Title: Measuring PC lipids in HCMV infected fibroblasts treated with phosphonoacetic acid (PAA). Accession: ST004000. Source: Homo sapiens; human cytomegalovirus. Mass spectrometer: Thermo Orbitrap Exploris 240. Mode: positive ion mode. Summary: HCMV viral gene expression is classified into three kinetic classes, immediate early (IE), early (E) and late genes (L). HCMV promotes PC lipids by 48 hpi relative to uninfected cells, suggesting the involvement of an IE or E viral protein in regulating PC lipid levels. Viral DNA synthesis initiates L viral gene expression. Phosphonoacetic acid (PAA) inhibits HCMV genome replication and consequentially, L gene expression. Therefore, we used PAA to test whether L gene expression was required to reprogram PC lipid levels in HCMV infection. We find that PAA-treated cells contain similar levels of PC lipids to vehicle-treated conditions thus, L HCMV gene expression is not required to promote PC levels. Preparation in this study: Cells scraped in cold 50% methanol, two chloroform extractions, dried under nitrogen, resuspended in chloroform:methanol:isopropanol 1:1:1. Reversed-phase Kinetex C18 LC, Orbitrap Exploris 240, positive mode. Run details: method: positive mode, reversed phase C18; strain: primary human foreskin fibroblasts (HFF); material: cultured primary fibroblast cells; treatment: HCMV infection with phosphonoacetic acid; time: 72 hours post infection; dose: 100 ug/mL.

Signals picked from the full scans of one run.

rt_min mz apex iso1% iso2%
7.72 596.6087 5.2e6 42 -
7.72 610.6243 3.7e6 42 12
7.72 748.5252 1.5e6 58 -
7.72 610.1841 1.4e6 - -
7.72 831.6411 1.1e6 - -
7.72 611.1856 9.8e5 - -
7.74 702.5431 2.7e7 44 12
7.74 1134.7868 9.3e6 67 26
7.74 1156.7687 7.2e6 65 25
7.74 724.5250 3.8e6 36 -
7.74 1488.1351 1.7e6 70 -
7.74 944.5565 1.6e6 - -
7.74 1172.7433 1.3e6 - -
7.74 860.6170 1.1e6 - -
7.74 1462.1207 9.0e5 92 -
7.77 809.6524 1.3e6 - -
7.77 782.6044 9.9e5 - -
7.77 797.6516 9.4e5 68 -
7.78 824.6161 2.4e6 53 -
7.78 1194.8174 2.0e6 83 46
7.80 774.6007 2.7e7 46 16
7.80 836.6163 1.2e7 56 -
7.80 502.2926 1.7e6 30 -
7.80 720.5541 9.0e5 73 -
7.83 728.5589 1.0e7 47 14
7.83 776.5600 4.5e6 45 -
7.85 759.6370 3.6e6 49 -
7.86 740.5588 1.7e6 46 -
7.88 752.5590 1.9e7 50 -
7.88 720.5901 1.5e7 51 12
7.88 778.5743 5.1e6 49 -
7.88 1361.8646 2.4e6 86 44
7.88 1339.8825 1.5e6 81 -
7.88 775.5440 1.5e6 - -
7.88 821.6243 1.2e6 - -
7.88 758.6049 1.2e6 49 -
7.88 435.3216 1.1e6 - -
7.90 812.6162 4.5e7 50 -
7.90 770.5694 3.6e7 49 -
7.90 800.6162 1.1e7 52 -
7.90 566.5508 4.0e6 47 -
7.90 548.5399 3.8e6 39 -
7.90 792.5512 3.8e6 53 -
7.90 862.6316 1.8e6 62 -
7.90 946.7188 1.6e6 46 -
7.90 1498.1194 1.2e6 106 -
7.90 844.6060 9.9e5 57 -
7.90 871.6897 9.0e5 43 -
7.90 653.6554 8.9e5 54 -
7.90 667.6706 8.8e5 - -
7.91 746.5696 8.2e7 46 11
7.91 768.5516 9.4e6 41 -
7.91 1492.1290 3.0e6 107 40
7.91 1516.1278 2.8e6 98 41
7.91 847.6900 1.9e6 54 -
7.91 1538.1091 1.5e6 83 75
7.91 784.5258 1.3e6 55 -
7.91 833.6759 1.2e6 75 -
7.93 785.6529 1.3e7 51 13
7.93 770.6053 9.1e6 48 -
7.93 1514.1119 2.0e6 79 -
7.93 605.5505 9.6e5 51 -
7.94 972.7342 4.3e6 56 20
7.94 808.6661 1.3e6 41 -
7.94 558.5089 9.3e5 - -
7.94 807.6353 9.0e5 - -
7.96 746.6055 6.5e7 49 13
7.96 796.5849 1.1e7 47 -
7.96 994.7158 2.7e6 63 -
7.96 818.5673 1.4e6 57 -
7.98 763.6042 4.4e6 30 -
7.98 800.5568 8.7e5 48 -
7.99 796.6209 1.1e7 53 -
7.99 532.3396 1.2e6 34 -
8.01 811.6685 2.7e7 51 16
8.01 772.5851 9.4e6 47 -
8.01 839.6352 5.8e6 - -
8.01 833.6503 2.6e6 53 17
8.01 820.6211 1.9e6 - -
8.01 794.5674 1.8e6 44 -
8.04 772.6212 1.4e7 45 14
8.04 734.6043 9.3e5 51 -
8.05 788.6161 2.7e8 49 13
8.05 838.6318 1.1e7 - -
8.05 946.5731 2.4e6 58 19
8.05 826.5729 2.4e6 64 20
8.05 1576.2271 1.5e6 69 49
8.05 832.6543 1.3e6 - -
8.07 754.5745 1.3e7 44 -
8.07 776.5571 2.2e6 56 -
8.07 584.5249 1.5e6 41 -
8.07 784.6210 9.1e5 - -
8.07 827.6349 8.8e5 - -
8.10 684.2027 2.0e6 62 42
8.10 822.6357 1.8e6 - -
8.12 1158.7841 6.3e6 68 30
8.12 1136.8020 6.0e6 76 30
8.13 814.6318 3.4e7 56 16
8.13 799.6685 6.0e6 48 12
8.15 823.6388 1.0e6 - -
8.17 780.5907 5.8e6 - -
8.17 826.6316 1.8e6 - -
8.17 1162.8191 1.2e6 58 -
8.17 878.6421 8.8e5 64 -
8.18 764.5740 2.0e8 52 14
8.18 750.5584 1.4e8 55 13
8.18 663.4535 9.4e7 46 11
8.18 722.5271 3.6e7 50 12
8.18 736.5427 3.0e7 51 13
8.18 680.4801 2.9e7 44 11
8.18 1342.9261 6.6e6 93 42
8.18 707.4907 5.0e6 40 -
8.18 778.5898 4.3e6 56 -
8.18 1413.0050 3.4e6 85 56
8.18 685.4354 2.9e6 51 11
8.18 778.5535 2.9e6 66 28
8.18 850.6096 2.3e6 52 -
8.18 1070.7572 2.2e6 67 -
8.18 1427.0202 1.8e6 85 60
8.18 610.5402 1.3e6 41 -
8.18 701.4096 1.2e6 45 -
8.18 1384.9746 1.2e6 75 60
8.18 1075.7132 1.1e6 - -
8.18 864.6257 9.6e5 70 -
8.20 730.5744 7.7e6 46 12
8.20 784.6657 3.1e6 40 -
8.20 806.6479 2.5e6 36 -
8.20 593.5975 1.8e6 43 -
8.20 694.7187 1.3e6 46 -
8.20 1228.0123 1.3e6 - -
8.20 817.6408 1.1e6 - -
8.21 565.5665 2.3e7 35 7
8.21 666.6870 1.8e7 50 10
8.21 652.6713 1.1e7 47 13
8.21 624.6402 4.5e6 46 10
8.21 638.6559 4.2e6 42 -
8.21 802.5718 1.2e6 51 -
8.21 680.7028 9.3e5 - -
8.23 781.5939 2.8e6 - -
8.25 810.6816 1.1e7 46 13
8.25 832.6635 8.1e6 51 15
8.25 798.6006 6.9e6 51 -
8.25 820.5826 1.6e6 48 -
8.25 848.6375 1.4e6 57 23
8.25 883.7708 1.2e6 - -
8.26 911.8023 2.2e6 57 -
8.26 869.7550 2.0e6 48 -
8.26 792.6714 1.2e6 65 -
8.26 897.7860 9.4e5 70 -
8.29 756.5900 2.3e6 55 -
8.29 864.6499 1.2e6 65 -
8.32 974.7499 3.5e6 52 19
8.32 996.7315 2.4e6 60 19
8.32 802.6316 2.1e6 66 18
8.32 809.6502 1.7e6 55 -
8.34 787.6686 1.5e7 45 14
8.34 774.6009 2.7e6 53 -
8.36 813.6842 8.5e7 51 15
8.36 835.6661 1.1e7 55 14
8.36 840.6475 5.1e6 56 -
8.36 798.6366 3.3e6 51 -
8.36 851.6397 1.3e6 64 31
8.37 748.6213 3.1e6 50 11
8.37 971.6408 1.8e6 67 15
8.37 594.5818 1.1e6 35 -
8.39 828.6473 8.8e5 66 22
8.44 586.5403 1.8e6 35 -
8.44 824.6517 1.2e6 - -
8.44 670.6345 1.1e6 46 -
8.44 628.5872 9.5e5 36 -
8.45 620.5975 2.5e6 40 12
8.45 800.6166 2.1e6 50 -
8.45 602.5869 1.4e6 37 10
8.48 774.6369 2.7e6 49 15
8.48 866.6630 1.3e6 73 -
8.50 758.2217 2.2e6 65 51
8.50 839.7001 1.9e6 58 17
8.52 782.6057 2.3e6 54 -
8.53 612.5561 4.1e6 43 10
8.53 654.6031 2.0e6 49 -
8.53 696.6499 2.0e6 48 13
8.55 617.5113 1.6e6 41 10
8.55 668.6186 1.0e6 68 -
8.56 646.6131 9.1e6 44 9
8.56 628.6025 3.5e6 47 14
8.56 747.7337 2.6e6 48 15
8.56 668.5949 2.0e6 45 -
8.56 733.7182 1.5e6 54 13
8.56 705.6865 9.2e5 64 -
8.56 719.7024 9.1e5 59 -
8.58 816.6476 3.5e6 47 16
8.58 801.6843 2.3e6 58 15
8.63 758.6055 1.5e6 48 -
8.63 794.6861 1.2e6 55 18
8.63 800.6513 9.8e5 43 -
8.64 812.6974 1.1e7 - -
8.64 834.6792 1.0e7 51 14
8.64 913.8174 2.1e6 61 19
8.64 638.5717 2.0e6 42 12
8.64 871.7708 1.7e6 57 17
